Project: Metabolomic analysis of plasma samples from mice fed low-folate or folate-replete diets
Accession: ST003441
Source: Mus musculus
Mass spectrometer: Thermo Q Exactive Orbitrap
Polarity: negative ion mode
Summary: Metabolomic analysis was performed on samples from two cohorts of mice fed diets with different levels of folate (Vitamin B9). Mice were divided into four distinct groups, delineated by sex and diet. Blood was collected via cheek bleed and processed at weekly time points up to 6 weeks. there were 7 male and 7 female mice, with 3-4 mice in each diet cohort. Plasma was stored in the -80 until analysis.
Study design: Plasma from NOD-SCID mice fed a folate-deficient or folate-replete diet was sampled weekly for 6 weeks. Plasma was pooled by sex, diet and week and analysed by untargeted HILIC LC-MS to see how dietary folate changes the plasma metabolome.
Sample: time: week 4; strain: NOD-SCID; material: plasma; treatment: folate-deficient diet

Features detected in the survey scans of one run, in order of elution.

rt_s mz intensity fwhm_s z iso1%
9 167.054 2.4e4 29 - -
14 209.002 1.9e4 18 - -
17 461.859 1.8e4 50 - -
22 125.900 5.3e4 12 - -
30 177.904 1.9e4 79 - -
31 106.041 1.0e5 5 - -
31 132.057 2.6e4 73 - -
32 176.896 1.9e4 50 - -
34 125.900 5.1e4 9 - -
36 94.984 2.3e4 29 - -
41 125.900 5.4e4 11 - -
44 343.065 5.1e4 85 - -
47 167.054 2.6e4 24 - -
51 125.900 5.8e4 11 - -
53 280.237 1.9e4 24 - -
54 94.984 2.0e4 15 - -
56 171.832 2.1e4 74 - -
61 79.957 4.6e4 55 - -
62 296.115 1.8e4 78 - -
62 273.892 1.8e4 64 - -
64 167.054 2.5e4 28 - -
65 374.855 1.8e4 26 - -
67 94.984 2.3e4 24 - -
73 166.062 2.8e4 22 - -
73 293.892 1.8e4 81 - -
77 474.844 9.5e4 85 1 32
77 370.870 3.0e4 55 - -
81 203.869 2.9e4 76 - -
81 126.056 1.8e4 32 - -
82 377.984 2.0e4 41 - -
83 170.834 1.9e4 83 - -
85 194.869 1.2e5 82 - -
87 214.833 8.7e4 88 - -
87 212.835 8.0e4 60 - -
87 203.835 5.4e4 52 - -
87 205.833 5.2e4 63 - -
87 216.831 3.4e4 74 - -
87 198.866 2.7e4 56 - -
88 196.867 1.1e5 78 - -
88 171.832 2.5e4 6 - -
89 298.083 1.6e5 9 2 32
89 369.010 5.9e4 8 - -
89 289.078 5.6e4 6 - -
89 169.834 5.4e4 18 - -
89 79.957 5.1e4 29 - -
89 167.837 4.3e4 8 - -
90 314.074 9.6e4 9 - -
90 907.538 7.5e4 6 - -
90 143.916 6.5e4 89 - -
91 909.556 2.2e5 12 1 64
91 368.012 1.7e5 8 2 33
91 616.469 1.4e5 28 - -
91 462.258 1.4e5 7 2 66
91 461.250 1.3e5 8 2 54
91 667.079 1.1e5 8 - -
91 298.093 1.0e5 6 - -
91 901.368 6.4e4 9 - -
91 736.524 5.8e4 7 - -
91 299.100 5.7e4 5 - -
91 923.509 4.7e4 5 - -
93 669.076 2.2e5 9 1 31
93 745.509 2.1e5 9 - -
93 279.735 1.5e5 9 - -
93 881.525 1.4e5 10 - -
93 264.210 1.1e5 16 - -
93 771.524 1.1e5 12 1 62
93 315.073 9.9e4 9 - -
93 627.503 9.6e4 12 - -
93 871.543 8.7e4 16 - -
93 98.508 8.1e4 21 - -
93 298.102 7.8e4 9 - -
93 673.072 7.7e4 8 - -
93 506.272 7.6e4 10 - -
93 769.508 7.4e4 9 - -
93 280.113 6.8e4 6 - -
93 341.005 6.3e4 8 - -
93 473.250 6.1e4 5 - -
93 474.258 4.5e4 6 - -
93 602.448 4.2e4 6 - -
94 561.492 1.5e5 12 1 45
94 72.703 1.4e5 8 - -
94 588.469 1.2e5 12 - -
94 277.720 1.2e5 12 - -
94 668.285 1.1e5 9 - -
94 223.799 8.5e4 20 - -
94 96.399 7.7e4 9 - -
94 112.986 6.8e4 7 - -
94 500.301 5.9e4 7 - -
94 653.304 5.7e4 9 - -
94 280.743 4.9e4 7 - -
95 738.512 1.9e5 18 - -
95 773.540 1.7e5 13 - -
95 298.276 1.4e5 18 - -
95 890.560 1.3e5 15 1 61
95 162.983 1.2e5 8 - -
95 300.255 1.1e5 9 - -
95 529.217 1.1e5 9 - -
95 531.442 1.0e5 7 - -
95 406.278 1.0e5 9 - -
95 344.281 8.2e4 8 - -
95 885.646 8.1e4 7 - -
95 670.300 7.8e4 5 - -
95 527.411 6.2e4 6 - -
95 221.801 6.1e4 8 - -
95 697.295 6.1e4 6 - -
95 342.266 6.0e4 6 - -
95 672.276 5.6e4 8 - -
95 219.172 3.8e4 6 - -
96 326.271 2.1e5 13 - -
96 93.621 2.0e5 15 - -
96 96.288 1.7e5 18 - -
96 337.312 1.7e5 15 - -
96 723.498 1.6e5 27 1 58
96 98.396 1.6e5 14 - -
96 300.291 1.4e5 9 - -
96 287.231 1.4e5 23 2 52
96 911.569 1.2e5 14 - -
96 575.471 1.2e5 16 - -
96 529.427 1.2e5 14 - -
96 714.512 1.2e5 14 - -
96 658.296 1.0e5 6 - -
96 286.223 1.0e5 10 - -
96 256.265 8.9e4 6 - -
96 808.592 8.3e4 7 - -
96 717.299 7.9e4 8 - -
96 94.180 7.2e4 6 - -
96 507.371 6.6e4 7 - -
96 880.577 5.7e4 8 - -
96 367.359 5.2e4 9 - -
96 96.511 5.0e4 7 - -
97 774.550 1.9e5 20 - -
97 764.530 1.8e5 20 1 50
97 250.195 1.8e5 16 - -
97 721.484 1.7e5 16 - -
97 516.289 1.5e5 8 - -
97 784.591 1.3e5 24 - -
97 96.735 1.3e5 8 - -
97 864.544 1.1e5 10 - -
97 288.239 1.0e5 10 - -
97 93.845 9.8e4 9 - -
97 98.621 5.4e4 9 - -
97 872.547 5.3e4 7 - -
97 449.251 5.2e4 9 - -
98 501.396 2.0e5 21 - -
98 742.542 1.7e5 17 - -
98 355.265 1.5e5 18 - -
98 281.133 1.4e5 17 - -
98 499.380 1.3e5 21 - -
98 93.732 1.2e5 9 - -
98 673.485 1.1e5 12 - -
98 739.516 1.1e5 13 - -
98 740.526 1.1e5 13 - -
98 741.530 1.1e5 10 - -
98 477.396 1.0e5 9 - -
98 127.898 9.5e4 13 - -
98 573.455 9.5e4 12 - -
98 536.506 8.9e4 14 - -
98 791.547 8.8e4 12 - -
98 93.619 8.2e4 9 - -
98 882.529 7.8e4 13 - -
98 93.956 6.5e4 8 - -
98 96.847 6.5e4 8 - -
98 81.046 5.7e4 21 - -
100 726.517 2.0e5 27 - -
100 832.576 1.9e5 16 - -
100 449.365 1.8e5 18 - -
100 725.515 1.8e5 28 - -
100 775.553 1.6e5 14 1 58
100 297.281 1.4e5 18 - -
100 695.470 1.3e5 29 1 55
100 130.931 9.5e4 10 - -
100 357.281 9.4e4 12 - -
100 281.376 9.0e4 6 - -
100 365.344 8.5e4 12 - -
101 94.069 2.0e5 14 - -
101 91.065 1.8e5 17 - -
101 388.157 1.8e5 8 - -
101 780.559 1.8e5 22 1 44
101 804.557 1.6e5 17 - -
101 432.223 1.3e5 15 - -
101 475.380 1.3e5 22 - -
101 577.486 1.1e5 18 - -
101 91.178 9.1e4 13 - -
101 750.519 8.8e4 12 - -
101 96.286 7.8e4 12 - -
101 218.987 7.5e4 13 - -
101 500.384 6.9e4 7 - -
101 745.480 6.7e4 7 - -
102 268.237 1.8e5 13 - -
102 473.365 1.7e5 18 - -
102 308.297 1.7e5 13 - -
102 722.518 1.6e5 21 - -
102 390.241 1.5e5 16 - -
102 841.550 1.5e5 18 - -
102 270.253 1.3e5 15 - -
102 856.577 1.1e5 14 - -
102 748.533 1.1e5 20 - -
102 94.180 1.0e5 22 - -
102 471.349 9.7e4 17 - -
102 310.276 9.0e4 10 - -
